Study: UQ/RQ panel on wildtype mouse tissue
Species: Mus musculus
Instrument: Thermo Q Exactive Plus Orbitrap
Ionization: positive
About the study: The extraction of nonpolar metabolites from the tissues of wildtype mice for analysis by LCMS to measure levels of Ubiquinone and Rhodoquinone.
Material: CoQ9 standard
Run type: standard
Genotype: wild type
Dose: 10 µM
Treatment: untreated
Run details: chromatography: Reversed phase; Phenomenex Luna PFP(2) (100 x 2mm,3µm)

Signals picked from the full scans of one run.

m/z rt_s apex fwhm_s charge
609.5 279 9.3e3 7 -
600.5 279 2.7e4 8 -
746.7 279 2.4e4 4 -
864.7 279 2.2e4 5 1
880.7 279 2.1e4 6 -
925.7 279 1.9e4 31 -
730.6 279 1.6e4 9 -
675.5 279 1.4e4 3 -
748.7 279 8.1e3 14 -
644.6 280 2.1e4 7 -
783.6 280 1.6e4 6 -
617.5 280 1.5e4 4 -
770.5 280 1.1e4 3 -
600.6 280 7.4e3 4 -
836.7 282 3.0e4 5 -
852.4 282 2.9e4 5 1
796.5 282 2.1e4 10 -
823.4 282 1.8e4 5 -
943.7 282 1.7e4 15 -
650.4 282 1.4e4 7 -
877.7 282 3.1e4 4 -
785.5 282 2.9e4 4 -
850.4 282 2.8e4 6 1
845.5 282 2.2e4 9 -
655.3 282 2.1e4 4 -
671.8 282 2.1e4 3 -
856.3 282 2.0e4 4 -
855.3 282 1.9e4 4 -
662.8 282 1.9e4 5 -
606.4 282 1.8e4 5 -
790.6 282 1.7e4 12 -
661.5 282 1.2e4 10 -
769.4 283 2.8e4 5 -
630.8 284 3.2e4 9 -
863.6 284 2.7e4 5 -
824.4 284 1.6e4 5 -
734.6 284 3.2e4 7 1
861.6 284 2.9e4 8 -
637.5 284 2.3e4 4 -
690.6 284 2.2e4 2 -
862.6 285 3.0e4 7 -
777.6 285 2.6e4 10 -
941.7 285 2.3e4 39 -
619.4 285 2.1e4 17 -
841.7 285 1.9e4 49 -
851.6 285 1.8e4 6 -
816.7 285 1.4e4 13 -
818.7 285 1.2e4 4 -
656.5 285 1.0e4 4 -
807.5 286 2.8e4 3 -
605.5 286 2.7e4 4 -
850.6 286 2.2e4 7 1
600.5 286 2.0e4 4 -
806.4 286 1.8e4 3 -
761.6 286 1.7e4 7 -
760.2 286 1.6e4 3 -
954.7 286 1.2e4 13 -
955.7 286 1.2e4 12 -
798.7 286 1.0e4 3 -
628.5 287 2.8e4 6 -
789.6 287 2.4e4 4 -
624.6 287 1.9e4 4 -
899.7 287 1.8e4 11 1
804.3 287 1.8e4 2 -
958.7 287 1.5e4 2 -
756.6 287 1.4e4 4 -
825.6 287 1.2e4 4 -
787.6 287 1.2e4 17 -
735.5 287 3.2e4 6 -
716.6 287 2.1e4 3 -
671.5 287 1.9e4 25 -
697.6 287 1.3e4 5 -
746.6 287 1.3e4 9 -
694.7 287 8.4e3 6 -
878.8 287 8.1e3 8 -
609.6 287 7.7e3 3 -
610.6 288 3.0e4 4 1
614.8 288 2.2e4 13 -
657.5 288 1.7e4 10 -
646.8 288 1.5e4 16 -
714.7 288 1.2e4 15 -
836.7 288 1.1e4 10 -
753.6 288 1.1e4 4 -
621.5 288 2.6e4 5 -
704.5 288 2.3e4 9 -
613.6 288 1.9e4 12 -
694.5 288 1.7e4 4 -
786.6 288 1.6e4 5 -
901.7 288 1.4e4 12 -
782.7 288 1.1e4 3 -
700.6 288 1.1e4 10 -
704.6 288 1.0e4 2 -
952.7 289 9.9e3 8 -
624.6 290 2.1e4 3 -
604.6 290 1.6e4 5 -
848.7 290 2.8e4 4 1
806.7 290 1.7e4 7 1
629.5 290 1.6e4 6 -
745.6 290 1.4e4 3 -
640.6 290 1.1e4 4 1
651.6 291 2.9e4 6 1
672.6 291 2.7e4 4 1
771.6 291 2.5e4 3 1
965.7 291 2.4e4 4 -
972.8 291 2.2e4 4 1
749.5 291 1.7e4 7 -
627.5 291 1.2e4 3 -
864.8 291 1.1e4 9 -
656.5 291 1.0e4 7 -
734.7 291 1.0e4 22 -
677.6 291 9.4e3 4 -
840.6 292 1.5e4 19 -
728.6 292 1.3e4 6 1
853.7 292 1.2e4 6 -
967.7 292 1.0e4 11 -
687.5 292 8.9e3 6 -
817.6 292 2.9e4 4 1
675.4 292 2.6e4 3 1
842.7 292 2.3e4 11 1
730.7 292 2.2e4 5 1
813.6 292 2.0e4 9 -
660.5 292 1.9e4 50 -
636.6 292 1.2e4 9 1
609.6 292 1.2e4 7 -
782.7 292 1.1e4 4 -
640.6 292 1.1e4 3 -
713.6 292 1.0e4 15 -
977.8 292 9.6e3 4 -
762.7 293 1.9e4 6 1
838.6 293 9.0e3 7 -
804.7 294 1.6e4 4 -
711.5 294 1.5e4 6 -
671.6 294 9.0e3 15 -
820.6 294 9.0e3 10 -
726.6 294 8.1e3 5 -
904.7 295 1.2e4 12 -
877.7 295 7.8e3 8 -
641.6 295 7.7e3 6 -
958.8 295 2.6e4 4 1
628.6 295 2.4e4 6 1
633.6 295 1.9e4 5 1
979.7 295 1.2e4 4 -
821.6 295 8.5e3 6 -
644.5 296 2.6e4 7 -
688.6 296 2.0e4 4 -
986.8 296 1.4e4 4 1
718.6 296 1.1e4 3 -
802.6 296 8.9e3 4 -
771.6 296 7.3e3 7 -
925.7 296 3.0e4 8 -
686.6 296 2.7e4 4 -
924.8 296 2.3e4 23 -
639.6 296 2.1e4 5 -
600.5 296 1.8e4 2 1
656.5 296 1.2e4 9 -
636.6 296 1.0e4 6 -
672.5 297 2.3e4 190 -
691.6 297 1.6e4 2 -
659.5 297 1.5e4 19 -
727.6 297 1.2e4 2 -
652.6 298 2.8e4 5 1
682.8 298 1.5e4 21 1
637.5 298 9.5e3 12 -
734.7 298 9.2e3 8 -
741.5 298 8.7e3 27 -
643.5 298 8.5e3 28 -
606.5 298 8.3e3 10 -
616.5 298 2.5e4 30 1
688.5 298 1.9e4 4 -
699.5 298 1.5e4 6 -
767.6 298 1.3e4 10 -
720.7 298 1.2e4 7 -
943.7 299 1.7e4 23 -
777.6 299 1.7e4 12 -
783.6 299 1.7e4 7 -
799.6 299 1.4e4 8 1
739.5 299 1.3e4 6 -
764.7 299 1.1e4 15 -
636.6 299 1.0e4 4 -
650.8 299 8.0e3 14 -
730.4 300 2.4e4 4 -
855.7 300 2.4e4 9 -
791.6 300 1.6e4 7 -
902.7 300 1.6e4 34 -
776.7 300 1.4e4 6 -
901.7 300 1.3e4 25 -
661.5 300 1.1e4 22 -
798.7 300 1.1e4 16 -
747.6 300 1.1e4 20 -
644.5 300 2.9e4 31 -
679.5 300 2.3e4 287 -
698.8 300 1.7e4 17 -
666.8 300 1.3e4 13 -
766.7 300 9.5e3 3 -
736.7 300 9.3e3 9 -
696.6 300 9.1e3 17 -
653.6 301 1.4e4 10 -
675.6 301 1.2e4 3 -
642.6 301 1.8e4 6 -
993.7 301 1.7e4 5 -
955.7 301 1.4e4 7 -
646.8 301 1.3e4 7 -
601.5 301 1.1e4 3 -
809.6 302 1.9e4 6 -
655.5 302 1.4e4 44 -
668.6 302 1.2e4 6 -
826.2 302 9.8e3 4 -
679.6 302 9.7e3 4 -
741.7 302 8.5e3 5 -
797.6 303 2.1e4 4 -
854.7 303 2.0e4 8 -
772.6 303 1.2e4 6 -
771.6 303 1.1e4 4 -
745.6 303 1.1e4 9 -
790.6 303 1.0e4 10 -
644.6 303 7.7e3 4 -
674.6 303 2.7e4 6 -
787.6 303 1.3e4 10 -
782.7 303 1.2e4 5 -
656.5 303 1.2e4 4 -
835.2 303 9.9e3 2 1
700.5 303 9.8e3 18 -
855.2 303 8.8e3 4 -
757.6 303 7.6e3 6 -
732.7 304 1.6e4 4 -
834.2 304 9.7e3 2 -
639.7 304 2.7e4 5 1
811.6 304 1.9e4 10 1
645.5 304 1.5e4 17 -
880.6 304 1.3e4 12 -
740.6 304 8.3e3 3 -
628.5 305 2.9e4 6 -
794.6 305 2.4e4 6 -
884.2 305 1.1e4 3 -
606.5 305 9.7e3 7 -
964.7 305 9.1e3 4 -
711.5 305 8.1e3 7 -
608.6 305 7.3e3 7 -
766.6 306 2.2e4 10 -
899.7 306 1.7e4 17 -
774.6 306 1.5e4 12 -
657.5 306 1.3e4 4 -
673.5 306 1.3e4 30 -
719.5 306 1.3e4 5 -
613.6 306 1.9e4 4 -
962.7 306 7.6e3 5 -
961.7 306 7.5e3 4 -
716.6 307 1.5e4 19 -
778.6 308 7.7e3 7 -
795.6 308 2.5e4 6 1
656.5 308 1.1e4 5 -
720.7 308 7.1e3 4 -
646.7 309 1.2e4 2 -
641.6 309 9.8e3 2 -
782.7 309 7.7e3 3 -
635.6 310 1.7e4 5 -
928.7 310 1.6e4 33 -
766.5 311 2.4e4 6 -
668.6 311 1.2e4 6 -
746.7 311 9.9e3 9 -
846.6 311 8.8e3 7 -
942.2 311 8.5e3 4 -
689.6 311 8.4e3 3 -
646.8 311 1.4e4 5 -
963.7 311 1.3e4 6 1
958.7 311 1.1e4 6 -
744.6 311 1.0e4 11 -
760.6 312 2.1e4 7 -
834.7 312 1.2e4 16 -
782.7 312 1.1e4 5 -
853.7 312 9.8e3 20 1
971.3 312 9.6e3 4 -
641.6 312 8.7e3 7 -
861.6 312 8.3e3 7 -
688.6 313 2.1e4 4 -
728.6 313 1.3e4 4 -
930.7 313 1.1e4 12 -
797.6 313 1.0e4 9 -
662.7 313 9.3e3 6 -
889.7 314 2.2e4 65 -
839.7 314 1.6e4 8 -
657.5 314 1.3e4 8 -
970.7 314 1.1e4 13 1
973.7 314 9.8e3 11 -
952.7 314 8.6e3 4 -
845.6 314 8.4e3 5 -
805.6 314 8.1e3 6 -
803.6 314 8.0e3 6 -
600.5 314 1.7e4 4 -
798.7 314 9.2e3 12 -
744.6 315 9.0e3 2 -
643.4 315 8.7e3 13 -
962.7 315 7.7e3 12 -
888.7 316 1.7e4 7 -
657.5 316 1.2e4 3 -
617.6 316 1.0e4 5 1
700.6 316 8.8e3 6 -
946.7 316 7.0e3 7 -
644.6 317 1.2e4 6 1
900.7 317 7.9e3 7 -
661.5 317 7.7e3 6 -
628.5 317 2.5e4 13 -
649.6 317 1.3e4 5 -
832.6 317 9.5e3 117 -
782.7 317 8.7e3 4 -
850.3 317 7.0e3 4 -
890.7 318 1.1e4 41 -
655.6 318 8.1e3 11 -
614.8 319 2.0e4 11 -
678.7 319 8.4e3 15 -
688.5 319 2.3e4 4 -
983.3 319 1.8e4 30 1
834.7 319 1.1e4 7 -
797.6 319 1.1e4 16 -
680.7 319 8.1e3 3 -
610.6 320 2.5e4 10 -
774.6 320 1.3e4 3 -
662.7 320 9.9e3 6 -
667.6 320 8.8e3 8 -
758.6 320 8.4e3 19 -
743.4 320 8.1e3 8 -
700.5 320 7.6e3 4 -
640.7 321 7.5e3 4 -
632.6 322 2.5e4 7 -
657.5 322 1.6e4 10 -
714.7 322 1.2e4 7 -
798.7 322 1.1e4 7 -
656.5 322 9.0e3 8 -
630.8 323 2.1e4 47 -
646.8 323 1.5e4 9 -
698.8 323 1.3e4 15 -
743.6 323 1.3e4 8 -
700.5 323 1.1e4 7 -
802.6 323 9.7e3 21 -
618.6 323 9.3e3 8 -
632.8 323 8.4e3 14 -
692.5 323 8.0e3 20 -
632.6 324 3.0e4 12 -
761.6 324 2.6e4 6 -
782.7 324 1.1e4 11 1
791.6 324 9.9e3 18 -
856.7 324 9.7e3 4 -
979.7 324 8.5e3 6 -
971.7 324 8.0e3 6 -
811.6 324 1.6e4 14 -
661.5 324 1.0e4 18 -
696.6 324 9.4e3 8 -
628.5 325 2.5e4 6 -
630.8 325 2.2e4 26 -
857.7 325 1.3e4 11 -
633.6 325 1.2e4 23 -
662.7 325 9.3e3 4 -
772.6 325 8.5e3 12 -
965.7 325 8.5e3 5 -
854.7 325 8.4e3 4 -
666.7 326 1.8e4 12 1
668.6 326 1.4e4 17 -
759.6 326 1.1e4 15 -
977.7 326 1.1e4 29 -
952.7 326 8.8e3 7 -
861.6 326 8.1e3 3 -
640.6 326 7.9e3 11 -
658.6 327 8.4e3 6 -
766.5 327 2.1e4 12 -
705.5 327 8.9e3 11 -
610.2 328 1.3e4 15 -
611.6 328 8.7e3 10 -
849.6 328 8.2e3 26 -
781.6 328 7.8e3 13 -
787.6 328 1.2e4 14 -
851.6 328 1.0e4 38 -
651.6 328 9.7e3 9 -
714.7 328 8.9e3 4 -
742.6 329 3.0e4 3 -
644.5 329 2.5e4 4 -
698.8 329 1.3e4 10 -
662.7 329 8.4e3 8 -
792.6 330 2.6e4 38 -
613.6 330 1.8e4 14 -
771.6 330 8.3e3 6 -
739.6 330 7.7e3 5 -
993.7 330 7.7e3 5 -
812.7 330 1.7e4 3 -
704.5 330 1.2e4 38 -
607.5 330 1.0e4 6 -
874.8 331 7.5e3 4 -
628.5 332 2.7e4 11 -
600.5 332 2.5e4 2 -
753.5 332 1.2e4 27 -
972.8 332 1.1e4 11 1
780.6 332 9.5e3 17 -
656.5 332 9.4e3 7 -
821.6 332 9.3e3 10 -
955.7 332 8.3e3 23 -
688.5 332 1.7e4 6 -
816.6 333 1.0e4 18 -
643.5 333 8.6e3 5 -
648.5 333 1.6e4 62 -
657.5 333 1.3e4 11 -
790.6 333 1.1e4 34 -
